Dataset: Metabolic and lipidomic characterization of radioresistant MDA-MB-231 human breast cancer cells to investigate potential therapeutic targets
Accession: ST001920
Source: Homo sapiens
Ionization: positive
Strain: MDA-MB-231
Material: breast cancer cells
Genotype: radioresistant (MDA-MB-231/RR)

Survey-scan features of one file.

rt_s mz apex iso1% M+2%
92 594.8 4.6e4 - -
92 563.3 4.4e4 - -
92 1013.3 6.4e4 - -
92 760.6 1.3e5 - -
92 1013.1 6.7e4 - -
92 732.5 6.7e4 50 -
92 1010.4 5.6e4 - -
93 804.3 6.4e4 - -
93 610.6 4.1e4 - -
93 732.6 6.2e4 - -
93 818.7 5.4e4 - -
93 720.4 5.4e4 - -
93 895.7 3.9e4 - -
93 801.0 8.2e4 - -
93 1013.5 5.6e4 - -
93 507.6 6.0e4 - -
93 758.7 4.6e4 - -
93 1009.2 4.1e4 - -
93 609.0 4.0e4 - -
94 800.6 6.9e4 - -
94 1011.5 1.4e5 - -
94 804.0 6.3e4 - -
94 895.7 4.2e4 - -
94 786.5 1.3e5 - -
94 507.6 6.6e4 - -
94 788.6 6.8e4 - -
95 1012.5 1.1e5 - -
95 804.1 4.9e4 65 -
95 1010.6 7.2e4 - -
95 1013.0 7.2e4 - -
95 820.1 4.9e4 - -
95 802.8 9.5e4 - -
95 785.9 4.3e4 - -
95 818.2 4.0e4 - -
95 611.0 4.0e4 - -
95 1011.6 1.3e5 - -
95 820.0 5.5e4 - -
96 803.5 8.7e4 - -
96 788.3 7.8e4 - -
96 758.8 4.7e4 - -
96 818.4 4.5e4 - -
96 788.9 5.4e4 45 -
96 760.6 1.2e5 - -
96 732.5 6.4e4 - -
96 818.9 6.4e4 62 -
96 611.0 4.4e4 - -
97 720.4 5.9e4 - -
97 594.8 4.3e4 - -
97 786.8 1.2e5 - -
97 758.7 5.2e4 67 -
97 800.5 5.6e4 - -
98 803.1 1.2e5 58 -
98 761.5 7.8e4 - -
98 1013.3 6.7e4 51 -
98 789.3 4.5e4 - -
98 703.5 4.1e4 61 -
98 506.6 1.5e5 - -
98 760.6 1.3e5 - -
98 801.3 7.2e4 - -
98 579.0 4.1e4 - -
99 1011.0 1.2e5 - -
99 787.1 1.4e5 - -
99 800.7 7.2e4 - -
99 788.5 6.6e4 - -
99 1011.3 1.6e5 - -
99 895.9 4.0e4 - -
99 1012.8 8.5e4 48 -
99 802.8 8.9e4 - -
99 800.5 5.3e4 - -
100 610.7 4.1e4 - -
100 1009.3 4.6e4 - -
100 820.2 3.9e4 - -
100 507.6 6.6e4 - -
100 720.4 4.8e4 - -
101 803.9 5.8e4 - -
101 802.7 9.5e4 - -
101 1013.4 6.7e4 - -
101 816.6 4.0e4 - -
101 1010.7 6.9e4 - -
101 758.4 3.9e4 - -
101 761.7 6.5e4 38 -
101 732.5 6.2e4 - -
101 785.7 4.2e4 - -
101 819.3 6.2e4 - -
101 803.3 9.6e4 - -
101 788.5 7.2e4 - -
101 818.6 5.7e4 - -
102 758.6 5.3e4 - -
102 788.0 8.0e4 - -
102 802.0 7.1e4 - -
102 801.1 6.2e4 - -
102 786.1 5.2e4 - -
102 594.8 3.9e4 - -
103 506.6 1.5e5 - -
103 563.2 4.9e4 50 -
103 761.2 5.2e4 70 -
103 787.5 1.2e5 - -
103 786.3 9.6e4 - -
103 804.4 5.3e4 - -
103 786.7 1.4e5 - -
104 1010.4 5.3e4 - -
104 1011.5 1.3e5 - -
104 802.9 8.8e4 - -
104 734.6 4.3e4 - -
104 1009.5 4.4e4 - -
104 758.5 4.5e4 68 -
104 732.6 6.1e4 - -
104 818.7 5.5e4 - -
104 746.5 4.1e4 57 -
105 804.0 6.7e4 49 -
105 1011.7 1.3e5 - -
105 1012.3 9.4e4 57 -
105 720.4 5.1e4 - -
105 563.1 4.3e4 - -
105 1012.9 7.7e4 - -
105 1014.3 4.0e4 - -
105 819.1 7.0e4 - -
105 800.2 4.7e4 - -
105 507.6 7.0e4 - -
105 784.7 4.2e4 - -
106 800.9 8.1e4 - -
106 789.2 5.0e4 47 -
106 1010.5 6.4e4 - -
106 563.3 4.0e4 - -
106 595.0 3.9e4 - -
106 760.5 1.2e5 57 -
106 720.4 5.2e4 - -
106 786.5 1.1e5 - -
107 1012.5 1.0e5 - -
107 507.7 6.8e4 - -
107 818.5 5.3e4 - -
107 802.1 5.2e4 - -
107 786.8 1.3e5 - -
107 1009.9 4.1e4 - -
108 801.2 6.5e4 - -
108 758.6 4.9e4 - -
108 802.4 9.0e4 - -
108 784.5 4.6e4 - -
108 594.9 4.0e4 - -
109 507.6 6.8e4 - -
109 732.7 5.2e4 - -
109 608.8 4.2e4 59 -
109 789.2 4.8e4 - -
109 759.9 4.8e4 - -
109 801.2 7.3e4 - -
109 1012.2 1.3e5 - -
109 819.5 4.9e4 - -
109 761.9 4.4e4 - -
109 563.2 3.9e4 49 -
109 734.6 3.9e4 - -
110 562.8 3.9e4 - -
110 820.4 3.9e4 - -
110 761.6 7.2e4 - -
110 1012.2 1.0e5 - -
110 785.9 6.1e4 - -
110 800.5 4.2e4 - -
110 896.2 4.1e4 - -
110 758.5 4.7e4 - -
111 787.0 1.3e5 - -
111 1012.5 9.4e4 - -
111 732.5 6.6e4 - -
111 759.9 5.7e4 - -
111 761.7 5.9e4 - -
111 1011.2 1.4e5 - -
111 820.2 4.2e4 - -
111 802.7 8.5e4 - -
111 1010.7 5.6e4 - -
111 787.3 1.3e5 - -
111 788.7 7.4e4 - -
112 594.6 4.1e4 - -
112 1012.4 1.1e5 - -
112 803.6 8.3e4 - -
112 818.6 5.3e4 - -
112 803.1 1.1e5 - -
112 803.1 9.7e4 - -
112 819.2 6.8e4 - -
112 758.8 4.0e4 - -
112 1010.4 6.2e4 - -
113 506.6 1.5e5 - -
113 786.6 1.3e5 - -
113 789.3 5.3e4 - -
113 720.4 5.2e4 - -
113 786.2 8.1e4 - -
113 800.2 4.4e4 - -
113 895.9 4.1e4 71 -
113 758.7 5.4e4 - -
113 720.4 4.6e4 - -
113 507.6 6.1e4 - -
113 800.6 5.0e4 - -
114 1012.8 7.6e4 - -
114 789.4 4.4e4 - -
114 732.7 5.8e4 - -
114 760.7 1.2e5 - -
114 801.2 7.0e4 - -
114 802.3 6.4e4 - -
114 746.5 4.4e4 - -
114 803.6 6.9e4 - -
114 1010.4 5.1e4 - -
114 818.3 4.2e4 - -
115 761.6 7.5e4 - -
115 507.6 6.2e4 - -
115 762.0 4.6e4 - -
115 782.6 4.3e4 - -
115 761.5 6.9e4 - -
115 786.0 6.1e4 - -
115 610.8 4.4e4 - -
115 801.3 7.2e4 - -
116 1011.1 1.2e5 - -
116 732.6 6.1e4 - -
116 803.3 8.1e4 - -
116 1010.6 5.4e4 - -
116 760.0 4.8e4 - -
117 1012.1 9.4e4 - -
117 801.1 7.0e4 - -
117 789.1 3.9e4 - -
118 803.2 9.1e4 - -
118 532.2 4.0e4 - -
118 804.6 3.9e4 - -
118 1011.5 1.3e5 - -
118 786.2 5.9e4 - -
